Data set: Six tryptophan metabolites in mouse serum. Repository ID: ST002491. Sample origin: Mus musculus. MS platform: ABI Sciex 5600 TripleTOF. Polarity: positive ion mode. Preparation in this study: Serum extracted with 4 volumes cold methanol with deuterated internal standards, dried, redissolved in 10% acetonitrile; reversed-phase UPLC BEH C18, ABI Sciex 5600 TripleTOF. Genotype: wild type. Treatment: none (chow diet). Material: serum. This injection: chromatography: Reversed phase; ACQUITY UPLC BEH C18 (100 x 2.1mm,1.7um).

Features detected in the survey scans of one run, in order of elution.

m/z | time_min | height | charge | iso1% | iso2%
571.2099 | 9.41 | 8.4e2 | - | - | -
562.2629 | 9.41 | 7.8e2 | - | - | -
237.1482 | 9.41 | 6.5e2 | - | - | -
306.6257 | 9.41 | 6.1e2 | - | - | -
817.9122 | 9.41 | 4.9e2 | - | - | -
555.7481 | 9.41 | 4.1e2 | - | - | -
628.2404 | 9.41 | 3.8e2 | - | - | -
599.2223 | 9.41 | 2.8e2 | - | - | -
307.1267 | 9.46 | 1.9e3 | 2 | 43 | -
450.2674 | 9.46 | 1.3e3 | - | - | -
826.8579 | 9.46 | 1.3e3 | - | - | -
484.2795 | 9.46 | 1.2e3 | - | - | -
828.8717 | 9.46 | 1.1e3 | - | - | -
570.7130 | 9.46 | 1.1e3 | 2 | 87 | -
507.3143 | 9.46 | 9.9e2 | - | - | -
478.7512 | 9.46 | 8.9e2 | - | - | -
564.7346 | 9.46 | 4.8e2 | 2 | 92 | -
808.4125 | 9.46 | 4.7e2 | - | - | -
118.0855 | 9.46 | 3.7e2 | - | - | -
526.7723 | 9.46 | 3.0e2 | - | - | -
251.1249 | 9.50 | 1.6e3 | - | - | -
572.2176 | 9.50 | 1.1e3 | 1 | 48 | -
301.2015 | 9.50 | 1.0e3 | - | - | -
713.4262 | 9.50 | 9.9e2 | - | - | -
551.1998 | 9.50 | 8.5e2 | - | - | -
308.6206 | 9.50 | 3.6e2 | - | - | -
249.1090 | 9.50 | 3.1e2 | - | - | -
541.7496 | 9.54 | 1.2e3 | 2 | 56 | -
532.3075 | 9.54 | 1.1e3 | - | - | -
306.1254 | 9.54 | 9.9e2 | - | - | -
821.3810 | 9.54 | 7.1e2 | - | - | -
805.9014 | 9.54 | 6.2e2 | - | - | -
784.4266 | 9.54 | 5.4e2 | - | - | -
806.5656 | 9.54 | 4.8e2 | - | - | -
250.1424 | 9.54 | 4.0e2 | - | - | -
814.4041 | 9.58 | 2.1e3 | 1 | 35 | -
225.1480 | 9.58 | 1.9e3 | - | - | -
355.1067 | 9.58 | 1.8e3 | - | - | -
820.4192 | 9.58 | 1.4e3 | - | - | -
832.3748 | 9.58 | 1.2e3 | 1 | 61 | 51
315.0859 | 9.58 | 1.2e3 | - | - | -
305.1345 | 9.58 | 9.9e2 | - | - | -
317.0890 | 9.58 | 8.5e2 | - | - | -
333.8876 | 9.58 | 6.2e2 | - | - | -
288.0394 | 9.58 | 5.7e2 | - | - | -
810.8782 | 9.58 | 5.1e2 | - | - | -
207.1371 | 9.58 | 4.4e2 | - | - | -
529.3574 | 9.58 | 2.7e2 | - | - | -
508.3235 | 9.58 | 2.2e2 | - | - | -
263.1254 | 9.63 | 2.0e3 | - | - | -
413.1784 | 9.63 | 1.3e3 | - | - | -
628.2504 | 9.63 | 1.1e3 | - | - | -
551.3397 | 9.63 | 1.0e3 | - | - | -
223.1331 | 9.63 | 8.8e2 | - | - | -
339.1777 | 9.63 | 8.0e2 | - | - | -
699.7930 | 9.63 | 5.9e2 | - | - | -
307.1506 | 9.63 | 4.7e2 | - | - | -
162.0757 | 9.63 | 3.7e2 | - | - | -
796.4200 | 9.63 | 3.5e2 | - | - | -
611.2299 | 9.67 | 4.7e2 | - | - | -
229.1427 | 9.71 | 1.4e3 | - | - | -
305.1956 | 9.71 | 8.8e2 | - | - | -
358.1075 | 9.71 | 8.4e2 | - | - | -
757.4537 | 9.71 | 3.0e2 | - | - | -
312.0852 | 9.76 | 1.6e3 | - | - | -
595.3652 | 9.76 | 7.4e2 | - | - | -
355.1735 | 9.76 | 7.4e2 | - | - | -
316.0869 | 9.76 | 6.2e2 | - | - | -
293.1746 | 9.76 | 4.1e2 | - | - | -
534.7608 | 9.76 | 2.3e2 | - | - | -
319.1543 | 9.76 | 2.0e2 | - | - | -
263.1730 | 9.80 | 1.3e3 | - | - | -
311.1474 | 9.80 | 1.1e3 | - | - | -
269.1357 | 9.80 | 6.1e2 | - | - | -
315.1810 | 9.80 | 3.1e2 | - | - | -
373.1862 | 9.84 | 6.2e2 | - | - | -
351.2581 | 9.84 | 5.8e2 | - | - | -
309.1653 | 9.84 | 2.6e2 | - | - | -
483.2933 | 9.89 | 8.1e2 | - | - | -
389.2514 | 9.89 | 6.0e2 | 1 | 34 | -
413.2133 | 9.89 | 4.0e2 | - | - | -
828.8516 | 9.89 | 3.3e2 | - | - | -
991.5374 | 9.93 | 1.5e3 | - | - | -
501.3019 | 9.93 | 7.5e2 | - | - | -
544.2644 | 9.93 | 4.9e2 | - | - | -
203.1276 | 9.93 | 3.2e2 | - | - | -
434.2462 | 9.93 | 2.4e2 | - | - | -
567.1944 | 9.97 | 2.1e3 | - | - | -
531.3101 | 9.97 | 1.6e3 | - | - | -
552.2307 | 9.97 | 1.2e3 | 1 | 55 | -
639.3922 | 9.97 | 8.5e2 | - | - | -
532.2367 | 9.97 | 8.0e2 | 2 | 79 | -
306.1189 | 9.97 | 8.0e2 | 2 | 38 | -
562.7647 | 9.97 | 6.8e2 | - | - | -
522.7281 | 9.97 | 4.9e2 | 2 | 92 | -
305.1183 | 9.97 | 4.7e2 | - | - | -
285.1052 | 9.97 | 3.4e2 | - | - | -
502.7365 | 9.97 | 3.3e2 | - | - | -
652.2509 | 9.97 | 3.3e2 | - | - | -
596.1962 | 9.97 | 2.7e2 | - | - | -
